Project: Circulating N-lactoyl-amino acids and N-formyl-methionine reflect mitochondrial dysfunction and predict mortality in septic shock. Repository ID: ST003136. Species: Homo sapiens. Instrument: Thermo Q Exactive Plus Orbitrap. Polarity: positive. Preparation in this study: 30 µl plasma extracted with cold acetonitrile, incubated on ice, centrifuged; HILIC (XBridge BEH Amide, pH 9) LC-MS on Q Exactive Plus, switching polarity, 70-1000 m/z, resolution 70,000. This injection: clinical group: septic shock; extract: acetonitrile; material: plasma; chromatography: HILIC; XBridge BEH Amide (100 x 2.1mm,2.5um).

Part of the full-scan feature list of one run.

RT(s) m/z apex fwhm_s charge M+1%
87 185.115 7.6e5 4 - -
87 81.070 4.6e5 5 - -
87 111.092 4.4e5 5 - -
87 299.258 4.0e5 4 - -
87 96.044 4.0e5 5 - -
87 130.086 2.2e5 5 - -
87 110.060 1.3e5 5 - -
88 198.128 8.6e5 5 - -
88 373.201 7.7e5 5 - -
88 152.071 7.6e5 8 - -
88 131.107 4.9e5 6 - -
88 313.143 3.8e5 10 - -
88 142.123 3.3e5 5 - -
88 209.154 1.9e5 5 - -
88 128.107 1.8e5 4 - -
89 790.573 1.5e6 6 1 53
89 149.117 1.1e6 6 - -
89 339.195 7.6e5 5 - -
89 830.568 6.4e5 6 1 48
89 816.590 5.4e5 5 - -
89 325.248 4.8e5 5 - -
89 227.164 4.6e5 7 - -
89 140.107 4.1e5 5 - -
89 180.102 3.9e5 7 - -
89 860.616 2.9e5 5 - -
90 820.620 1.4e6 7 1 51
90 820.583 1.2e6 5 1 48
90 804.553 9.9e5 7 1 59
90 822.635 9.7e5 6 1 37
90 80.049 9.6e5 17 - -
90 84.394 9.3e5 6 - -
90 89.952 8.3e5 6 - -
90 822.597 5.2e5 6 - -
90 840.621 5.0e5 6 1 50
90 88.288 4.1e5 6 - -
90 85.173 3.6e5 5 - -
90 764.557 3.2e5 8 - -
90 848.653 2.9e5 12 - -
90 750.544 2.9e5 7 - -
90 824.613 2.2e5 9 - -
90 850.668 2.2e5 12 - -
91 87.398 1.5e6 3 - -
91 84.619 9.5e5 5 - -
91 170.847 6.6e5 6 - -
91 173.310 6.4e5 6 - -
91 754.538 5.3e5 8 1 54
91 86.726 4.7e5 5 - -
91 748.526 3.5e5 6 - -
91 195.640 3.4e5 7 - -
91 85.397 2.8e5 6 - -
91 790.538 2.7e5 8 - -
92 764.522 1.5e6 7 1 58
92 82.052 1.1e6 7 - -
92 87.286 9.0e5 7 - -
92 766.537 7.6e5 7 1 46
92 792.552 7.3e5 8 1 53
92 125.000 7.2e5 7 - -
92 184.068 4.3e5 10 - -
92 81.045 4.1e5 8 - -
92 84.060 4.1e5 5 - -
92 111.043 3.7e5 7 - -
92 213.098 3.7e5 6 - -
92 724.527 3.6e5 7 - -
92 129.042 3.5e5 6 - -
92 778.538 3.0e5 8 - -
92 90.289 2.8e5 9 - -
92 86.096 2.3e5 7 - -
92 87.621 1.9e5 6 - -
94 744.589 1.4e6 8 1 54
94 730.539 1.4e6 6 1 36
94 774.599 1.3e6 9 1 48
94 87.510 1.0e6 8 - -
94 740.523 9.9e5 6 1 54
94 84.731 5.0e5 8 - -
94 189.640 3.5e5 7 - -
94 211.144 3.3e5 9 - -
94 189.890 1.7e5 8 - -
94 81.504 1.7e5 5 - -
94 140.011 1.5e5 9 - -
94 90.400 1.2e5 10 - -
95 772.549 5.4e5 5 1 41
95 482.176 5.0e5 6 - -
95 742.537 5.0e5 8 - -
95 135.102 4.4e5 10 - -
95 718.573 4.3e5 7 1 51
95 720.588 2.6e5 6 - -
95 752.559 2.4e5 12 - -
95 130.065 2.4e5 16 - -
95 193.144 1.9e5 5 - -
96 798.565 1.3e6 5 1 55
96 746.605 1.2e6 8 1 40
96 706.538 9.4e5 7 1 31
96 716.523 7.9e5 7 - -
96 718.537 6.6e5 5 1 47
96 760.512 5.6e5 7 - -
96 84.506 5.5e5 9 - -
96 389.196 3.5e5 8 - -
96 143.107 2.8e5 5 - -
96 87.622 2.2e5 7 - -
96 329.233 2.1e5 5 - -
96 796.525 1.7e5 7 - -
96 212.128 1.4e5 6 - -
96 81.617 1.3e5 6 - -
96 87.734 9.7e4 6 - -
97 757.622 1.6e6 5 1 71
97 598.186 1.5e6 3 1 31
97 809.650 1.2e6 6 1 41
97 207.149 1.1e6 6 1 18
97 727.575 1.0e6 3 1 46
97 673.527 8.7e5 5 1 39
97 783.636 8.2e5 5 - -
97 422.326 8.1e5 3 - -
97 454.389 7.7e5 3 - -
97 218.121 6.6e5 5 - -
97 904.589 6.5e5 5 1 77
97 627.535 5.9e5 5 - -
97 715.575 5.5e5 3 - -
97 98.984 5.4e5 12 - -
97 717.589 5.0e5 5 - -
97 391.211 4.9e5 11 - -
97 78.285 4.6e5 5 - -
97 818.638 4.5e5 10 1 47
97 386.326 4.2e5 3 - -
97 231.102 3.9e5 3 - -
97 84.506 3.8e5 6 - -
97 457.189 3.5e5 6 - -
97 450.358 3.4e5 3 - -
97 300.290 2.9e5 3 - -
97 75.059 2.6e5 5 - -
97 687.544 2.4e5 3 - -
97 281.190 2.3e5 13 - -
97 723.541 2.3e5 6 - -
97 807.636 2.2e5 5 - -
97 197.129 2.1e5 6 - -
97 748.548 1.9e5 3 - -
97 358.277 1.9e5 3 - -
97 717.555 1.7e5 5 - -
97 167.107 1.7e5 12 - -
97 85.027 1.7e5 6 - -
97 876.559 1.6e5 5 - -
97 420.311 1.3e5 5 - -
97 300.134 9.4e4 14 - -
98 396.311 1.3e6 5 1 25
98 394.295 1.2e6 6 1 25
98 199.108 8.8e5 9 - -
98 816.621 6.1e5 10 1 63
98 799.668 4.0e5 6 1 49
98 341.211 3.0e5 13 - -
98 384.311 2.9e5 5 - -
98 725.558 2.2e5 6 - -
98 472.218 2.2e5 5 - -
98 868.653 1.8e5 7 - -
98 844.653 1.7e5 8 1 84
98 591.317 1.4e5 5 - -
98 90.183 1.2e5 6 - -
98 135.080 1.0e5 16 - -
99 216.159 4.9e5 13 - -
99 72.081 2.7e5 55 - -
99 199.001 2.6e5 53 - -
99 330.246 2.3e5 5 - -
99 164.071 2.1e5 8 - -
99 572.371 1.8e5 6 - -
99 589.302 1.3e5 6 - -
99 201.160 1.1e5 11 - -
99 464.283 1.1e5 5 - -
99 128.107 1.0e5 20 - -
101 480.345 7.3e5 6 1 36
101 74.096 6.6e5 38 - -
101 156.102 6.1e5 19 - -
101 299.139 5.8e5 6 1 22
101 583.255 5.1e5 6 1 46
101 124.043 4.0e5 13 - -
101 550.387 3.2e5 5 - -
101 182.081 3.0e5 16 - -
101 166.053 2.9e5 11 - -
101 157.084 2.7e5 8 - -
101 285.124 1.8e5 21 - -
101 247.081 1.5e5 11 - -
101 141.102 1.3e5 12 - -
101 227.139 1.3e5 11 - -
101 200.997 1.3e5 32 - -
101 582.244 1.2e5 8 - -
101 392.215 1.2e5 11 - -
101 470.384 1.2e5 6 - -
101 466.329 1.2e5 5 - -
101 538.387 1.2e5 5 - -
101 517.331 1.1e5 5 - -
101 798.630 7.6e4 8 - -
102 358.295 9.8e5 5 1 22
102 392.279 7.3e5 6 1 27
102 570.356 5.7e5 7 1 41
102 548.372 1.8e5 4 - -
103 566.321 2.4e5 6 - -
103 438.321 2.2e5 4 1 28
103 582.424 1.4e5 5 - -
103 201.091 8.7e4 12 - -
104 356.279 1.3e6 6 1 25
104 366.264 9.5e5 6 1 22
104 542.323 9.3e5 6 1 29
104 442.352 7.6e5 5 1 23
104 528.310 3.4e5 6 1 33
104 184.060 3.0e5 11 - -
104 444.369 2.6e5 5 - -
104 580.408 2.2e5 5 - -
104 438.298 1.8e5 4 - -
104 560.311 9.0e4 6 - -
104 354.264 8.7e4 5 - -
105 554.393 6.5e5 6 1 25
105 508.376 6.4e5 7 1 35
105 302.215 5.4e5 6 - -
105 991.672 4.0e5 5 - -
105 104.107 2.2e5 7 - -
105 508.340 2.1e5 7 - -
105 124.083 1.4e5 6 - -
106 435.285 4.1e5 14 - -
106 132.102 3.1e5 12 - -
106 534.295 3.0e5 7 1 32
106 314.098 2.0e5 13 - -
106 416.316 1.5e5 7 - -
108 480.309 1.5e6 6 1 24
108 482.324 1.3e6 6 1 26
108 482.360 4.7e5 6 1 34
108 201.044 4.7e5 11 - -
108 137.071 4.5e5 24 1 13
108 301.096 3.2e5 13 - -
108 313.096 3.1e5 10 - -
108 195.113 2.5e5 12 - -
108 727.575 2.4e5 7 - -
108 87.398 2.2e5 7 - -
108 112.076 2.0e5 12 - -
108 440.337 1.8e5 6 - -
108 504.308 1.6e5 6 - -
108 249.135 1.6e5 8 - -
108 478.330 1.1e5 7 - -
108 145.076 7.9e4 14 - -
108 784.640 7.7e4 13 - -
109 598.186 4.5e5 7 1 36
109 416.337 2.4e5 6 1 35
109 249.097 1.6e5 7 - -
109 97.040 1.4e5 14 - -
109 167.070 1.2e5 12 - -
109 257.070 1.1e5 8 - -
109 111.055 9.9e4 35 - -
109 102.055 9.7e4 14 - -
109 472.218 8.9e4 6 - -
109 175.034 8.9e4 10 - -
109 282.064 8.0e4 14 - -
110 424.342 1.6e6 7 1 30
110 675.543 1.2e6 7 1 41
110 478.293 9.0e5 6 1 27
110 144.102 7.8e5 10 1 8
110 115.050 6.3e5 8 - -
110 705.581 5.6e5 8 - -
110 904.591 3.3e5 7 1 46
110 212.103 2.9e5 10 - -
110 673.528 2.2e5 7 - -
110 78.173 2.2e5 7 - -
110 690.563 2.1e5 8 - -
110 77.949 1.6e5 7 - -
110 627.534 1.6e5 7 - -
110 725.557 1.5e5 19 1 32
110 717.590 1.4e5 8 - -
110 760.641 1.1e5 14 - -
110 414.358 9.5e4 5 - -
110 179.118 8.9e4 12 - -
110 146.060 8.8e4 22 - -
110 182.069 7.9e4 12 - -
110 377.095 7.6e4 15 - -
110 127.112 7.6e4 7 - -
111 398.326 1.1e6 7 1 25
111 454.293 6.3e5 6 1 23
111 414.321 3.2e5 7 1 30
111 86.060 3.2e5 10 - -
111 218.092 2.7e5 14 - -
111 169.097 1.7e5 10 - -
111 225.999 1.4e5 19 - -
111 723.541 9.7e4 14 1 54
111 288.038 8.1e4 12 - -
112 372.311 1.0e6 10 1 26
112 426.176 6.5e5 20 - -
112 192.159 4.9e5 10 - -
112 394.295 3.6e5 13 - -
112 396.311 3.6e5 8 1 30
112 468.308 3.5e5 8 1 23
112 316.114 3.2e5 14 - -
112 116.071 3.1e5 10 - -
112 245.082 3.0e5 11 - -
112 149.071 1.7e5 8 - -
112 125.004 1.4e5 12 - -
112 330.246 1.1e5 11 - -
112 333.075 1.1e5 10 - -
112 244.942 9.5e4 8 - -
112 228.098 8.3e4 14 - -
112 245.112 7.7e4 10 - -
112 245.195 7.4e4 16 - -
114 246.068 9.0e5 13 - -
114 227.060 4.5e5 12 - -
114 259.079 3.6e5 12 - -
114 185.103 3.3e5 13 - -
114 187.144 2.4e5 13 - -
114 189.026 1.8e5 13 - -
114 70.029 1.4e5 13 - -
114 297.102 9.0e4 18 - -
115 87.055 1.1e6 10 - -
115 267.052 9.6e5 10 1 9
115 303.123 5.3e5 11 1 10
115 511.115 3.1e5 7 - -
115 283.026 1.7e5 11 - -
115 360.034 1.2e5 10 - -
115 170.038 9.8e4 12 - -
115 188.128 8.5e4 12 - -
115 151.048 8.3e4 7 - -
115 167.039 7.2e4 5 - -
116 190.090 9.7e5 12 1 8
116 207.059 6.7e5 17 1 12
116 198.033 2.6e5 13 - -
116 177.039 1.7e5 6 - -
116 235.080 1.7e5 11 - -
116 178.090 1.3e5 12 - -
116 154.086 1.3e5 25 - -
116 199.144 8.8e4 16 - -
116 874.785 8.5e4 36 - -
117 123.055 5.6e5 12 - -
117 200.103 3.1e5 18 - -
117 158.060 1.3e5 16 - -
117 184.170 1.1e5 10 - -
118 175.087 1.6e6 13 1 10
118 132.044 1.2e5 13 - -
118 225.069 7.9e4 12 - -
118 145.097 7.5e4 7 - -
120 327.201 1.2e6 14 1 16
120 371.227 3.8e5 14 1 22
120 217.105 2.6e5 10 - -
120 142.086 2.6e5 12 - -
120 212.149 2.5e5 12 - -
120 321.131 1.2e5 13 - -
120 277.105 1.1e5 12 - -
120 177.112 1.0e5 13 - -
120 190.064 9.3e4 12 - -
120 85.028 8.7e4 8 - -
120 161.018 8.1e4 10 - -
120 284.207 7.4e4 8 - -
121 133.101 2.3e5 14 - -
121 133.086 2.1e5 12 - -
121 261.131 2.0e5 12 - -
121 305.157 1.9e5 12 - -
121 427.179 1.6e5 18 - -
121 299.133 1.5e5 13 - -
121 409.183 1.3e5 14 - -
121 393.209 1.2e5 11 - -
121 426.053 1.1e5 22 - -
121 101.060 1.0e5 11 - -
121 328.232 8.2e4 13 - -
121 335.222 7.9e4 14 - -
121 197.001 7.6e4 38 - -
122 391.138 3.2e5 22 - -
122 89.060 1.9e5 14 - -
122 349.183 1.6e5 16 - -
122 101.071 1.5e5 14 - -
122 365.157 1.4e5 14 - -
122 431.131 1.3e5 19 - -
122 173.079 1.2e5 11 - -
122 76.076 1.0e5 13 - -
122 258.218 7.7e4 12 - -
123 143.082 1.3e6 12 1 8
123 165.066 5.3e5 11 - -
123 281.107 3.2e5 13 - -
123 214.064 3.0e5 10 - -
123 145.061 2.2e5 12 - -
123 98.060 1.9e5 10 - -
123 223.084 1.9e5 12 - -
123 258.066 1.8e5 11 - -
123 140.068 1.0e5 11 - -
123 298.097 9.7e4 11 - -
123 135.092 9.2e4 18 - -
123 227.175 7.6e4 12 - -
125 243.182 1.4e6 12 1 11
125 207.110 9.4e5 12 1 11
125 125.107 8.7e5 12 1 8
125 151.097 6.8e5 10 1 8
125 143.118 4.6e5 11 - -
125 904.590 2.7e5 10 1 56
125 463.232 2.3e5 28 - -
125 162.998 1.9e5 16 - -
125 168.123 1.9e5 10 - -
125 234.983 1.8e5 13 - -
125 230.186 1.5e5 11 - -
125 652.411 1.2e5 19 - -
125 171.113 7.6e4 19 - -
126 568.340 1.0e6 24 1 41
126 546.356 8.2e5 25 1 31
126 251.175 8.2e5 16 - -
126 212.118 7.2e5 16 1 11
126 261.065 6.7e5 31 1 9
126 564.359 6.6e5 17 1 31
126 258.113 6.0e5 22 - -
126 302.215 4.3e5 22 1 20
126 173.129 3.9e5 13 - -
126 526.377 3.9e5 22 - -
126 608.385 3.2e5 17 1 35
